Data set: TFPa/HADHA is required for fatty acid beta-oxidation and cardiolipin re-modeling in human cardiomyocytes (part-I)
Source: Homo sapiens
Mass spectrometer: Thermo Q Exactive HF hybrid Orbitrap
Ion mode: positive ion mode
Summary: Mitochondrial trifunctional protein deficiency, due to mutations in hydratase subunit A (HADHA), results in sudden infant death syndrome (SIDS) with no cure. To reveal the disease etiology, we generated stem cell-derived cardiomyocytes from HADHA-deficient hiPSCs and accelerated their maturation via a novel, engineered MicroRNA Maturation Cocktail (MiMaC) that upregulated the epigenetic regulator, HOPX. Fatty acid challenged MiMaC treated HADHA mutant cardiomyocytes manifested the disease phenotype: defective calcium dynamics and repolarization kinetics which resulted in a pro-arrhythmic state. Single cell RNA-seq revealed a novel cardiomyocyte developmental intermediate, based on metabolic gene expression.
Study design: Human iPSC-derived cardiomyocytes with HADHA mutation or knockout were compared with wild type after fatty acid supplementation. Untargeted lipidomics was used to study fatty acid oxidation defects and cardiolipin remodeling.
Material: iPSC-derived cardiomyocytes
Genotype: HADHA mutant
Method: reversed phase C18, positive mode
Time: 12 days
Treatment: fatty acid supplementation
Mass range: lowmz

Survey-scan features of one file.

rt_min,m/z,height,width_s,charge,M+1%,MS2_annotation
5.75,746.606,3.6e8,5,1,47,
5.75,842.590,1.6e7,5,1,52,
5.75,186.648,3.8e6,4,-,-,
5.79,778.574,3.7e7,4,1,50,C45H80NO7P [M+H]+
5.81,149.023,1.9e7,3,-,-,C8H5O3+
5.82,163.133,3.4e6,27,-,-,
5.83,676.528,6.3e6,5,-,-,C37H74NO7P [M+H]+
5.84,796.621,5.5e7,5,1,51,
5.84,772.621,3.5e7,5,1,48,PC O-36:2; C44H86NO7P [M+H]+
5.84,552.535,2.1e7,4,1,37,Cer 35:1;O2; C35H69NO3 [M+H]+
5.84,750.558,2.0e7,3,1,49,
5.84,680.480,1.3e7,4,1,51,
5.84,764.574,7.9e6,4,1,56,
5.84,534.524,7.0e6,3,1,34,
5.84,708.512,5.5e6,3,1,50,
5.84,663.454,2.8e7,4,1,45,
5.84,822.637,6.6e6,4,1,55,
5.87,149.023,1.8e7,7,-,-,C8H5O3+
5.88,702.543,1.1e8,4,1,42,C39H77NO7P+
5.88,794.569,7.4e6,4,1,50,C45H81NO8P+
5.89,838.632,8.0e7,4,1,54,
5.89,770.569,2.3e7,4,1,47,C43H81NO8P+
5.90,812.616,6.1e7,4,1,53,C46H87NO8P+
5.90,759.637,1.2e8,4,1,48,C43H87N2O6P [M+H]+
5.90,864.647,4.6e6,5,1,57,C50H90NO8P [M+H]+
5.91,752.559,3.2e8,4,1,48,
5.91,785.652,1.7e7,5,1,50,C45H90N2O6P+
5.91,188.136,3.4e6,4,2,12,
5.94,778.574,2.8e7,5,1,48,
5.94,762.600,4.2e8,5,1,46,PC 34:0; C42H84NO8P [M+H]+
5.94,728.559,2.7e7,5,1,49,C41H78NO7P [M+H]+
5.94,190.647,4.3e6,5,2,13,
5.97,784.583,3.9e6,4,1,57,C42H84NNaO8P+
5.97,163.133,3.3e6,17,-,-,
6.01,811.668,4.8e7,4,1,53,SM 42:3;O2; C47H91N2O6P [M+H]+
6.01,796.621,1.7e7,4,1,53,
6.01,810.597,1.1e7,5,1,48,C44H86NNaO8P+
6.01,197.401,4.2e6,5,-,-,
6.01,818.591,3.9e6,6,1,53,PS 38:1; C44H84NO10P [M+H]+
6.02,788.616,8.2e8,5,1,49,C44H87NO8P+
6.02,197.150,8.6e6,5,2,14,
6.02,197.156,5.3e6,5,2,13,
6.05,814.632,8.5e7,6,1,51,PC 38:2; C46H88NO8P [M+H]+
6.08,770.569,6.1e7,5,1,49,PE 38:3; C43H80NO8P [M+H]+
6.08,796.584,4.2e7,4,1,50,C45H83NO8P+
6.11,864.647,5.0e6,5,1,62,C50H90NO8P [M+H]+
6.11,634.540,3.3e7,3,1,42,
6.11,798.636,3.2e7,3,1,49,PC O-38:3; C46H88NO7P [M+H]+
6.11,149.023,2.8e7,8,-,-,C8H5O3+
6.11,720.554,1.8e7,5,1,43,PE 34:0; C39H78NO8P [M+H]+
6.11,639.496,7.0e6,3,1,42,
6.11,584.525,3.9e6,8,1,42,
6.11,792.551,3.4e6,3,1,53,
6.16,822.637,8.5e6,4,1,48,C48H89NO7P+
6.16,824.651,5.9e6,4,1,57,
6.16,588.532,5.1e6,3,1,43,
6.16,778.575,4.7e6,4,1,54,C45H81NO7P+
6.17,566.551,2.9e7,4,1,39,Cer 36:1;O2; C36H71NO3 [M+H]+
6.17,548.540,8.6e6,4,1,42,Cer 36:1;O2; C36H71NO3 [M+H-H2O]+
6.18,796.621,4.3e6,5,1,50,
6.18,660.556,1.1e7,4,1,47,DG 38:5; C41H70O5 [M+NH4]+
6.21,840.648,1.1e7,8,1,52,
6.22,746.570,9.5e7,4,1,46,
6.22,754.574,5.6e7,4,1,50,
6.23,799.670,6.1e6,4,1,47,SM 41:2;O2; C46H91N2O6P [M+H]+
6.23,773.589,3.9e6,5,1,23,
6.23,163.133,3.3e6,8,-,-,
6.25,610.540,2.1e7,4,1,44,
6.25,746.605,1.0e7,4,1,49,
6.25,772.585,7.8e6,5,-,-,C43H83NO8P+
6.25,831.695,7.7e6,4,1,56,
6.26,149.023,2.2e7,8,-,-,C8H5O3+
6.28,615.496,8.1e6,3,1,41,
6.28,824.653,7.2e6,4,1,53,PC O-40:4; C48H90NO7P [M+H]+
6.28,798.637,3.6e6,6,-,-,PC O-38:3; C46H88NO7P [M+H]+
6.28,163.133,3.3e6,6,-,-,
6.31,641.512,5.2e6,4,1,45,C39H70O5 [M+Na]+
6.32,772.621,1.4e7,6,1,48,C44H87NO7P+
6.32,636.556,1.0e7,5,1,43,DG 36:3; C39H70O5 [M+NH4]+
6.35,149.023,2.4e7,4,-,-,C8H5O3+
6.36,748.622,6.0e7,4,1,46,C42H87NO7P+
6.36,780.590,6.3e7,4,1,51,C45H82NO7P [M+H]+
6.36,840.648,2.8e7,4,1,53,
6.36,802.572,4.4e6,6,1,50,
6.37,754.575,1.1e7,4,1,46,C43H80NO7P [M+H]+
6.39,163.133,3.4e6,6,-,-,
6.41,774.637,1.2e7,5,1,49,C44H88NO7P [M+H]+
6.44,324.217,3.9e6,17,-,-,C18H30NO4+
6.45,301.141,4.3e6,6,1,19,
6.46,704.559,4.2e6,5,1,48,PE O-34:1; C39H78NO7P [M+H]+
6.51,835.666,1.3e7,8,1,53,C47H93N2NaO6P+
6.53,730.575,2.6e7,5,1,47,C41H80NO7P [M+H]+
6.54,813.685,3.0e8,5,1,52,C47H94N2O6P+
6.56,158.027,1.0e7,58,-,-,
6.57,798.601,1.3e7,4,1,48,PE 40:3; C45H84NO8P [M+H]+
6.57,787.669,1.3e8,4,1,51,
6.59,790.632,1.0e7,5,1,51,PC 36:0; C44H88NO8P [M+H]+
6.60,816.647,1.5e7,5,1,51,PC 38:1; C46H90NO8P [M+H]+
6.60,809.651,8.4e6,4,1,47,
6.63,662.572,3.8e6,6,1,43,DG 38:4; C41H72O5 [M+NH4]+
